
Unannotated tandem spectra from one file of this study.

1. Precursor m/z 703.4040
strong (>30%): 470.3476 553.3963 440.3121 579.3158 320.1599
medium (5-30%): 327.2276 85.0288 491.2857

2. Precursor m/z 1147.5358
strong (>30%): 603.2300
medium (5-30%): 601.2297 517.2286 1147.5345 979.5006 589.3651

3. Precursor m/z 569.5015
strong (>30%): 495.2705 289.0543 525.3034
medium (5-30%): 543.2580 245.0634 565.3116

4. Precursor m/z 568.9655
strong (>30%): 184.0641
medium (5-30%): 388.9019

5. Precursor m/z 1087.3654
strong (>30%): 302.3052
medium (5-30%): 478.2898 935.5565
weak (<5%): 596.3638 1009.5791

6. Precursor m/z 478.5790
strong (>30%): 365.2090 454.2634 436.2511 315.2321
medium (5-30%): 252.1225 132.0119 319.2029 191.1065 149.1326 462.2955
weak (<5%): 386.3623 390.2440 413.3491

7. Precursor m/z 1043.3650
strong (>30%): 823.6033 1013.5593
medium (5-30%): 340.3206
weak (<5%): 483.2802

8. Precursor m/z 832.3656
strong (>30%): 823.6033
medium (5-30%): 340.3206

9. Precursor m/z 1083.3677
strong (>30%): 1025.6033 763.4285 781.4404
medium (5-30%): 1003.6147 253.1962 803.4185 621.3271 705.3840
weak (<5%): 205.0717

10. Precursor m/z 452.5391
strong (>30%): 447.3827 452.5369 312.1965 436.3400
medium (5-30%): 121.0656 434.3391 327.2173

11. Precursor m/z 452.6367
strong (>30%): 447.3827 312.1965 436.3400
medium (5-30%): 121.0656 434.3391 327.2173

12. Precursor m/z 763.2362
strong (>30%): 619.3405 601.3244
medium (5-30%): 584.5344 315.2314 280.2628 314.2686 592.5026 493.2720 653.4370 745.3942 635.4257
weak (<5%): 666.3943 179.0487 372.2331

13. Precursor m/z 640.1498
strong (>30%): 593.2819 581.4207 569.2890 640.1495 621.4162
medium (5-30%): 609.2800 522.4618 509.0533 605.3725 539.3819 587.3011 541.3958 428.2058 504.4515 360.2729

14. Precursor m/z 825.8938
strong (>30%): 725.4575
medium (5-30%): 484.3620 825.8937 708.4297

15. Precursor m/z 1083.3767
strong (>30%): 316.2856 919.5269 1042.5872
medium (5-30%): 1075.5415 891.5914

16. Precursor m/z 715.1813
strong (>30%): 550.4128
medium (5-30%): 294.1702 300.2899
weak (<5%): 221.1179 582.5193 282.2796

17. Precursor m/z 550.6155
strong (>30%): 294.1702 300.2899 200.1658 221.1179 550.6153
medium (5-30%): 74.0606 493.2302 450.1877

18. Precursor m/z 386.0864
strong (>30%): 250.0197
medium (5-30%): 94.9577 126.9483 224.0291

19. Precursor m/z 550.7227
strong (>30%): 294.1702 300.2899 200.1658 221.1179
medium (5-30%): 74.0606 493.2302 450.1877

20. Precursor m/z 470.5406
strong (>30%): 236.1507
medium (5-30%): 367.0810 162.1123
weak (<5%): 426.3287 470.5388

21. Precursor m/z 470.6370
strong (>30%): 236.1507
medium (5-30%): 367.0810 162.1123
weak (<5%): 426.3287

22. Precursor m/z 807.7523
strong (>30%): 498.3810
medium (5-30%): 480.3682
weak (<5%): 789.4860

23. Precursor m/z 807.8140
strong (>30%): 498.3810
medium (5-30%): 480.3682
weak (<5%): 789.4860

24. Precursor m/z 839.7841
strong (>30%): 725.4584 839.7840
medium (5-30%): 708.4368 551.3800 438.2961 721.4153

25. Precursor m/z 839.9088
strong (>30%): 725.4584
medium (5-30%): 708.4368 551.3800

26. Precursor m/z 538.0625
strong (>30%): 113.0351 238.9762
medium (5-30%): 298.9969 278.9814 226.9763 411.0238 222.9801 519.0981 379.0500
weak (<5%): 361.0393

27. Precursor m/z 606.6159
strong (>30%): 371.1744 373.1694
medium (5-30%): 334.1646 353.1998 342.2637 583.2550
weak (<5%): 566.4898

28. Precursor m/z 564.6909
strong (>30%): 300.2905 282.2805 546.4151 510.4634 308.1860
medium (5-30%): 564.6898 74.0606 168.1391 270.2795 265.2566 528.4031

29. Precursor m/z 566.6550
strong (>30%): 564.4310
medium (5-30%): 300.2905 282.2805 546.4151
weak (<5%): 308.1860 564.6349

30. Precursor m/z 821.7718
strong (>30%): 498.3829
medium (5-30%): 803.5046 480.3690 821.7707 236.1512

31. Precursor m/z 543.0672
strong (>30%): 113.0351 238.9762
medium (5-30%): 298.9969 278.9814 226.9763 411.0238 222.9801 519.0981 379.0500 422.9997 543.0655
weak (<5%): 361.0393

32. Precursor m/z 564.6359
strong (>30%): 300.2905 282.2805 546.4151 510.4634 308.1860 564.6349
medium (5-30%): 74.0606 168.1391 270.2795 265.2566 528.4031

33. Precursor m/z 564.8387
strong (>30%): 300.2905 282.2805 546.4151 510.4634 308.1860
medium (5-30%): 74.0606 168.1391 270.2795 265.2566 528.4031

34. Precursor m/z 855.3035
strong (>30%): 551.3814 438.2973 827.5256
medium (5-30%): 759.4629 765.4404
weak (<5%): 486.3771

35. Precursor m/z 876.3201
strong (>30%): 759.4629 236.1498 702.4200
medium (5-30%): 486.3771 754.4563

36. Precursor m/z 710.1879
strong (>30%): 614.4343 185.0988 681.3870 573.2565
medium (5-30%): 623.2893 653.2615 649.3996 678.1593 662.4568

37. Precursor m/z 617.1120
strong (>30%): 366.0383
medium (5-30%): 605.1078

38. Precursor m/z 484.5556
strong (>30%): 466.3522
medium (5-30%): 419.2755 326.1893 484.5546
weak (<5%): 461.1597

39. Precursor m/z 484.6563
strong (>30%): 466.3522
medium (5-30%): 419.2755
weak (<5%): 463.3192

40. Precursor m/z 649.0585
strong (>30%): 366.0383
medium (5-30%): 605.1078

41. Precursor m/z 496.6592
strong (>30%): 478.3518
medium (5-30%): 470.3595 436.3557 431.2759 460.1378

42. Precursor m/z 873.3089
strong (>30%): 863.5276
medium (5-30%): 540.3902

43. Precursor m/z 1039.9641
strong (>30%): 522.3456 623.4391 520.5385

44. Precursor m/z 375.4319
strong (>30%): 244.1941 150.1157 301.2277 339.2518 229.1706
medium (5-30%): 323.2768 170.9956 373.2731 286.1678 353.1749 355.1803 230.0450 371.1753 233.2012 113.0599 224.0495 343.2378 231.1847 271.1435 135.0935 141.9919 366.1817 362.2311 373.2397 261.1944
weak (<5%): 232.0404 304.1775 245.1656

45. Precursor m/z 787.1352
strong (>30%): 574.9546 543.0652

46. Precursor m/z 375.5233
strong (>30%): 244.1941 150.1157 301.2277 229.1706
medium (5-30%): 170.9956 373.2731 286.1678 353.1749 371.1753 233.2012 224.0495 343.2378 231.1847 271.1435 135.0935 141.9919 366.1817 362.2311 261.1944
weak (<5%): 232.0404 304.1775 245.1656

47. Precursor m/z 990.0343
strong (>30%): 973.6226 617.4161 957.6251 979.6022
medium (5-30%): 971.6038 941.6298 393.3110 355.1953 485.2600 113.0617

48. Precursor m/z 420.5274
strong (>30%): 164.1077 414.3612 386.3621 368.3512
medium (5-30%): 410.3583 384.3258 380.1112

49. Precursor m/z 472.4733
strong (>30%): 454.3534 432.3708
medium (5-30%): 414.3612 386.3621 368.3512 410.3583
weak (<5%): 400.9841

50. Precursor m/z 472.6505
strong (>30%): 454.3534 432.3708
medium (5-30%): 414.3612 386.3621 368.3512 410.3583
weak (<5%): 400.9841

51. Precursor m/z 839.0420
strong (>30%): 574.9546 595.9764 642.9577 658.9513 543.0652
medium (5-30%): 510.9152 839.0378
